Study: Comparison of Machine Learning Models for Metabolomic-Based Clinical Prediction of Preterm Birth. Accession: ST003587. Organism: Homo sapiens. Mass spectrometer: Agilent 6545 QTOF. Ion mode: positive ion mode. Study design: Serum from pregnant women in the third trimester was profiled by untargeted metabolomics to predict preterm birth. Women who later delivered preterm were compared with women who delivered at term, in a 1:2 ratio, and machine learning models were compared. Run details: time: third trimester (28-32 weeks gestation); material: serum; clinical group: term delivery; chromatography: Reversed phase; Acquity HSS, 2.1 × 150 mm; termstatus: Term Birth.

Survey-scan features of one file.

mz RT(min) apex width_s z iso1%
326.377 9.79 9.9e2 5 - -
314.341 9.79 3.8e2 9 - -
528.409 9.79 3.6e2 6 - -
327.213 9.79 3.6e2 4 - -
273.110 9.80 1.7e3 4 - -
307.166 9.80 8.5e2 4 - -
556.851 9.80 8.1e2 12 2 40
554.373 9.80 4.7e2 9 - -
415.287 9.80 3.5e2 10 - -
325.176 9.81 4.6e2 3 - -
454.291 9.81 5.8e2 4 - -
116.971 9.81 3.4e2 6 - -
352.198 9.82 4.5e2 2 - -
101.950 9.82 3.9e2 16 - -
92.503 9.82 3.7e2 9 - -
533.365 9.82 1.8e3 9 1 32
347.160 9.82 1.1e3 5 - -
279.195 9.83 8.8e2 4 - -
392.773 9.83 3.2e2 8 - -
767.511 9.83 1.1e3 12 1 45
395.752 9.83 7.5e2 9 - -
347.181 9.83 3.6e2 2 - -
249.182 9.83 3.4e2 11 - -
531.859 9.84 8.8e2 13 - -
471.289 9.84 3.4e2 3 - -
247.167 9.84 3.0e2 7 - -
737.500 9.85 6.7e2 7 - -
391.164 9.85 5.5e2 3 - -
534.337 9.85 1.9e3 11 2 52
532.360 9.86 6.3e2 12 - -
263.198 9.87 5.4e2 6 - -
762.554 9.87 3.0e2 7 - -
673.925 9.87 3.2e2 2 - -
382.403 9.87 3.1e2 6 - -
535.339 9.88 3.4e2 9 - -
142.976 9.88 3.2e2 2 - -
339.214 9.90 1.5e3 3 - -
509.846 9.91 1.1e3 12 - -
373.236 9.91 5.0e2 13 - -
673.423 9.91 3.7e2 8 - -
140.961 9.91 3.7e2 9 - -
317.208 9.93 3.9e2 3 - -
321.239 9.93 3.1e2 4 - -
651.409 9.93 5.5e2 15 2 80
510.347 9.94 5.5e2 14 - -
381.224 9.95 3.7e2 7 - -
315.194 9.95 1.0e3 4 - -
218.106 9.95 4.4e2 5 - -
92.005 9.95 4.4e2 6 - -
501.333 9.95 4.0e2 8 - -
197.593 9.96 6.9e2 4 - -
107.966 9.96 4.2e2 20 - -
718.529 9.96 3.7e2 8 - -
115.964 9.96 1.7e3 229 - -
206.101 9.96 1.5e3 4 2 28
489.338 9.96 1.2e3 8 - -
274.180 9.96 1.1e3 3 - -
400.125 9.96 6.8e2 3 - -
724.488 9.96 6.6e2 11 - -
332.137 9.96 5.6e2 3 - -
408.122 9.96 5.2e2 4 - -
421.745 9.96 5.0e2 3 - -
368.218 9.96 3.4e2 2 - -
249.184 9.97 1.5e3 4 - -
349.167 9.97 5.5e2 2 - -
165.054 9.97 4.8e2 3 - -
98.961 9.97 4.2e2 54 - -
253.143 9.97 4.1e2 4 - -
451.265 9.97 3.7e2 2 - -
410.147 9.97 3.3e2 3 - -
161.096 9.97 1.2e3 4 - -
328.179 9.97 1.1e3 3 2 48
332.221 9.97 1.0e3 4 - -
269.138 9.97 3.9e2 3 - -
237.111 9.97 3.2e2 2 - -
393.157 9.98 1.7e3 4 1 18
195.094 9.98 5.4e2 4 - -
513.326 9.98 5.3e2 11 - -
546.353 9.98 5.2e2 5 - -
221.116 9.98 4.8e2 4 - -
116.971 9.98 4.7e2 35 - -
297.240 9.98 4.2e2 3 - -
351.214 9.98 4.2e2 8 - -
209.117 9.98 4.1e2 3 - -
370.257 9.98 1.2e3 3 - -
639.384 9.99 3.6e2 3 - -
540.321 10.00 4.9e2 4 - -
491.312 10.00 4.6e2 15 - -
648.930 10.00 3.7e2 5 - -
437.213 10.00 3.0e2 4 - -
629.397 10.01 7.9e2 12 - -
305.208 10.01 4.6e2 15 - -
92.503 10.01 4.5e2 35 - -
107.950 10.01 3.1e2 8 - -
400.722 10.02 3.0e2 2 - -
487.832 10.02 1.2e3 11 2 56
69.994 10.02 5.1e2 128 - -
477.277 10.02 3.9e2 3 - -
605.407 10.02 3.5e2 12 - -
539.318 10.03 1.5e3 5 - -
495.291 10.03 4.0e2 2 - -
476.273 10.04 1.6e3 4 - -
246.623 10.04 8.5e2 4 - -
629.898 10.04 5.3e2 12 - -
626.919 10.04 3.9e2 13 - -
261.182 10.04 3.3e2 4 - -
327.192 10.05 7.9e2 5 - -
479.319 10.05 3.3e2 10 - -
607.383 10.06 1.1e3 14 2 61
429.142 10.07 6.3e2 4 - -
674.503 10.07 4.0e2 10 - -
505.310 10.08 3.2e2 5 - -
465.820 10.08 1.1e3 12 - -
202.591 10.08 4.1e2 2 - -
128.951 10.09 3.5e2 9 - -
154.966 10.09 3.0e2 3 - -
467.260 10.11 1.5e3 6 1 26
604.906 10.11 5.3e2 12 - -
297.146 10.12 1.2e3 7 - -
276.632 10.12 3.8e2 4 - -
603.297 10.12 7.5e2 5 - -
466.321 10.12 5.8e2 14 - -
534.292 10.12 3.5e2 3 - -
524.298 10.12 3.4e2 3 - -
515.312 10.13 1.5e3 4 2 52
580.291 10.13 1.1e3 6 - -
296.146 10.13 5.8e2 5 - -
295.645 10.13 5.8e2 6 - -
576.278 10.13 4.8e2 6 - -
597.281 10.13 4.5e2 5 - -
595.257 10.13 3.3e2 2 - -
586.307 10.13 1.3e3 4 1 26
991.669 10.13 4.9e2 3 - -
275.134 10.13 3.2e2 2 - -
298.144 10.14 5.2e2 6 - -
583.395 10.14 4.8e2 12 - -
540.317 10.14 3.7e2 5 - -
586.373 10.14 3.4e2 10 - -
913.604 10.14 3.4e2 5 - -
140.068 10.14 1.7e3 6 - -
98.984 10.14 6.4e2 4 - -
297.647 10.14 5.3e2 5 - -
445.312 10.14 3.9e2 6 - -
267.172 10.15 1.3e3 3 - -
312.229 10.15 3.8e2 2 - -
618.245 10.15 3.1e2 3 - -
292.654 10.16 1.0e3 6 2 36
585.872 10.16 9.4e2 13 - -
582.892 10.17 7.1e2 13 - -
585.370 10.17 1.4e3 13 - -
128.951 10.18 3.3e2 3 - -
329.208 10.18 3.0e2 3 - -
243.135 10.18 3.3e2 4 - -
400.376 10.19 3.3e2 6 - -
443.806 10.19 1.1e3 11 - -
635.432 10.20 1.6e3 10 1 34
702.444 10.20 3.5e2 5 - -
444.308 10.21 5.6e2 13 - -
369.097 10.22 3.4e2 2 - -
563.859 10.23 1.0e3 13 2 34
560.879 10.23 9.2e2 12 2 64
869.578 10.23 4.9e2 11 - -
319.223 10.23 1.2e3 5 - -
544.336 10.23 5.6e2 6 - -
314.341 10.23 3.4e2 6 - -
476.294 10.24 3.5e2 3 - -
435.293 10.24 3.3e2 8 - -
552.365 10.24 3.1e2 7 - -
563.357 10.24 1.8e3 13 - -
522.354 10.24 1.7e3 5 1 26
343.223 10.24 8.2e2 4 - -
280.654 10.24 6.6e2 6 - -
630.477 10.24 3.9e2 7 - -
345.166 10.27 6.5e2 4 - -
680.431 10.27 4.2e2 13 - -
287.197 10.29 3.7e2 2 - -
680.931 10.29 3.5e2 11 - -
119.959 10.29 3.4e2 14 - -
424.773 10.30 1.1e3 11 - -
421.793 10.30 9.1e2 11 2 46
204.138 10.30 6.7e2 3 - -
92.006 10.30 3.4e2 7 - -
243.135 10.31 3.6e2 5 - -
826.555 10.31 3.6e2 5 - -
311.145 10.31 3.0e2 4 - -
538.866 10.32 9.8e2 13 - -
530.352 10.32 3.4e2 8 - -
825.552 10.33 5.9e2 13 - -
107.951 10.33 3.0e2 5 - -
502.289 10.34 4.3e2 4 - -
539.368 10.34 6.4e2 10 - -
480.307 10.35 1.3e3 4 1 24
259.632 10.35 3.6e2 2 - -
461.283 10.35 3.3e2 3 - -
178.088 10.35 1.9e3 4 2 17
591.406 10.36 1.2e3 9 1 31
198.601 10.36 5.0e2 4 - -
658.417 10.37 6.7e2 13 2 62
438.296 10.37 6.0e2 4 - -
291.160 10.37 3.7e2 1 - -
166.580 10.37 3.5e2 4 - -
399.175 10.37 9.9e2 4 - -
224.093 10.37 4.9e2 3 - -
328.178 10.37 4.3e2 2 - -
221.116 10.37 3.6e2 3 - -
249.184 10.38 9.3e2 3 - -
333.145 10.38 7.7e2 4 - -
393.157 10.38 6.3e2 4 - -
354.263 10.38 5.0e2 5 - -
655.940 10.38 3.9e2 10 - -
639.385 10.38 3.3e2 1 - -
347.182 10.38 4.5e2 4 - -
437.192 10.38 3.8e2 18 - -
416.165 10.38 3.6e2 3 - -
795.541 10.39 4.7e2 9 - -
399.780 10.39 3.5e2 8 - -
520.335 10.39 4.8e2 15 - -
513.340 10.40 6.8e2 4 - -
312.362 10.40 5.1e2 20 - -
409.265 10.40 4.8e2 8 - -
548.378 10.40 1.5e3 3 1 29
569.299 10.40 5.1e2 4 - -
575.315 10.40 4.8e2 3 - -
576.409 10.40 4.3e2 2 - -
519.833 10.41 1.3e3 12 - -
517.355 10.41 6.3e2 13 - -
285.153 10.41 1.5e3 4 2 36
365.135 10.41 7.9e2 4 - -
107.966 10.41 3.5e2 4 - -
402.258 10.42 1.4e3 12 2 46
781.526 10.42 1.0e3 11 - -
263.198 10.43 1.5e3 6 - -
516.853 10.43 1.1e3 11 - -
247.226 10.43 3.9e2 2 - -
489.339 10.43 3.6e2 3 - -
637.406 10.43 3.0e2 3 - -
445.312 10.44 7.7e2 4 - -
402.289 10.44 3.4e2 2 - -
341.207 10.44 4.1e2 7 - -
634.427 10.45 4.0e2 8 - -
782.529 10.45 3.6e2 10 - -
401.286 10.45 1.8e3 3 - -
508.337 10.45 3.8e2 12 - -
104.107 10.46 7.2e2 5 - -
451.229 10.46 3.7e2 3 - -
289.641 10.46 5.8e2 5 - -
633.926 10.48 5.4e2 13 - -
636.404 10.48 9.4e2 12 2 64
298.346 10.49 4.3e2 21 - -
107.966 10.49 3.3e2 3 - -
299.161 10.49 1.8e3 3 - -
459.294 10.49 1.6e3 3 1 29
504.351 10.49 1.4e3 3 1 25
249.124 10.49 1.1e3 4 - -
503.257 10.49 5.1e2 3 - -
480.344 10.49 4.0e2 3 - -
509.982 10.49 3.3e2 2 - -
322.237 10.50 8.5e2 3 - -
497.242 10.50 4.8e2 3 - -
311.145 10.50 3.3e2 22 - -
612.415 10.50 4.4e2 14 - -
482.359 10.51 4.6e2 6 - -
397.196 10.51 3.5e2 3 - -
495.342 10.51 7.5e2 12 - -
669.417 10.52 3.6e2 3 - -
614.893 10.53 8.2e2 12 - -
611.913 10.54 6.5e2 13 - -
380.246 10.54 4.0e2 9 - -
224.163 10.54 3.2e2 4 - -
101.071 10.54 3.0e2 7 - -
625.390 10.55 5.0e2 3 - -
497.819 10.55 1.2e3 13 - -
547.380 10.55 6.9e2 10 - -
737.500 10.56 1.2e3 11 - -
614.391 10.56 1.1e3 13 1 31
494.841 10.56 1.1e3 13 - -
581.365 10.57 4.9e2 3 - -
738.503 10.58 4.5e2 11 - -
495.307 10.58 4.0e2 9 - -
732.545 10.58 3.4e2 5 - -
397.197 10.59 4.5e2 4 - -
593.382 10.59 3.5e2 8 - -
537.338 10.59 5.8e2 4 - -
486.327 10.59 3.9e2 9 - -
589.901 10.60 7.6e2 12 - -
480.631 10.61 3.5e2 3 - -
472.827 10.62 1.1e3 11 2 53
493.312 10.62 5.5e2 3 - -
92.006 10.62 3.6e2 4 - -
399.198 10.63 6.6e2 4 - -
449.286 10.63 4.9e2 4 - -
317.208 10.63 3.9e2 5 - -
405.259 10.64 3.5e2 2 - -
592.378 10.64 1.5e3 12 2 57
475.807 10.64 1.2e3 12 - -
361.234 10.64 3.4e2 3 - -
199.093 10.65 9.9e2 4 - -
236.164 10.65 7.6e2 4 - -
154.966 10.65 3.6e2 5 - -
250.178 10.65 3.1e2 10 - -
590.402 10.65 5.2e2 12 - -
399.250 10.65 4.2e2 2 - -
262.144 10.66 1.2e3 3 - -
421.231 10.66 1.0e3 3 - -
161.096 10.66 4.9e2 3 - -
299.162 10.66 4.8e2 4 - -
464.312 10.66 4.7e2 9 - -
101.071 10.66 3.1e2 4 - -
92.503 10.67 3.8e2 12 - -
119.959 10.67 4.5e2 34 - -
571.368 10.67 3.8e2 9 - -
92.005 10.68 3.7e2 4 - -
687.438 10.70 4.0e2 11 - -
693.474 10.71 1.0e3 10 1 34
283.224 10.71 6.2e2 6 - -
327.250 10.71 5.6e2 15 - -
465.955 10.71 3.2e2 4 - -
570.365 10.72 1.6e3 13 2 62
415.302 10.72 3.8e2 5 - -
567.887 10.74 8.2e2 14 2 71
371.275 10.74 6.8e2 10 - -
454.295 10.75 3.4e2 6 - -
397.197 10.76 7.8e2 4 - -
450.814 10.78 7.8e2 12 2 62
662.947 10.78 3.8e2 9 - -
883.594 10.78 3.4e2 7 - -
665.425 10.79 5.0e2 14 2 100
335.124 10.80 1.1e3 4 - -
367.187 10.80 1.3e3 5 1 25
567.349 10.80 5.9e2 5 - -
92.005 10.81 3.4e2 6 - -
311.145 10.82 3.2e2 4 - -
548.352 10.83 1.6e3 14 2 64
545.875 10.83 9.5e2 11 - -
546.376 10.85 6.4e2 12 - -
431.279 10.88 1.3e3 11 2 50
438.287 10.88 5.1e2 11 - -
428.801 10.88 5.4e2 13 - -
643.412 10.89 7.6e2 12 - -
649.448 10.90 6.6e2 10 - -
640.934 10.90 4.3e2 12 - -
839.567 10.90 4.1e2 10 - -
107.966 10.90 4.0e2 76 - -
402.263 10.90 3.5e2 3 - -
437.192 10.90 3.5e2 29 - -
495.292 10.91 1.0e3 5 - -
314.305 10.91 5.4e2 4 - -
643.914 10.92 5.3e2 14 - -
339.157 10.92 4.6e2 3 - -
349.176 10.92 3.2e2 3 - -
641.436 10.92 3.3e2 7 - -
465.245 10.93 4.7e2 4 - -
371.275 10.93 3.4e2 4 - -
526.339 10.93 1.6e3 13 2 60
149.024 10.93 1.5e3 5 - -
327.250 10.93 3.9e2 7 - -
92.006 10.93 3.4e2 6 - -
224.164 10.93 3.2e2 12 - -
324.216 10.94 1.4e3 4 - -
279.159 10.94 1.2e3 4 1 25
140.961 10.94 3.0e2 2 - -
579.291 10.95 5.3e2 4 - -
311.145 10.96 3.1e2 4 - -
523.861 10.96 9.3e2 11 - -
411.093 10.96 5.9e2 4 - -
527.342 10.97 4.6e2 9 - -
524.363 10.99 5.5e2 9 - -
254.247 10.99 3.3e2 5 - -
621.399 11.00 8.9e2 12 - -
145.985 11.01 3.5e2 5 - -
354.263 11.01 6.1e2 4 - -
409.265 11.02 7.6e2 13 - -
618.922 11.02 4.9e2 14 2 88
253.143 11.02 4.5e2 4 - -
92.503 11.02 4.2e2 31 - -
123.964 11.02 3.3e2 8 - -
402.263 11.02 3.4e2 3 - -
621.901 11.03 6.3e2 13 - -
80.940 11.03 3.2e2 4 - -
795.542 11.03 4.7e2 11 - -
409.767 11.03 3.9e2 8 - -
340.393 11.04 5.5e2 28 - -
355.244 11.04 3.8e2 2 - -
504.326 11.06 1.7e3 12 1 22
502.349 11.06 4.7e2 11 - -
101.071 11.06 3.6e2 29 - -
501.848 11.07 7.2e2 12 - -
327.228 11.08 1.3e3 4 - -
504.827 11.09 8.1e2 12 - -
605.422 11.09 3.5e2 7 - -
596.908 11.12 5.9e2 13 2 60
327.250 11.12 4.8e2 12 - -
89.507 11.12 3.8e2 10 - -
224.164 11.12 3.2e2 10 - -
92.006 11.13 3.1e2 6 - -
599.888 11.14 6.0e2 13 - -
130.159 11.15 3.3e2 7 - -
599.386 11.15 9.6e2 13 - -
694.444 11.17 3.3e2 4 - -
437.193 11.17 3.4e2 2 - -
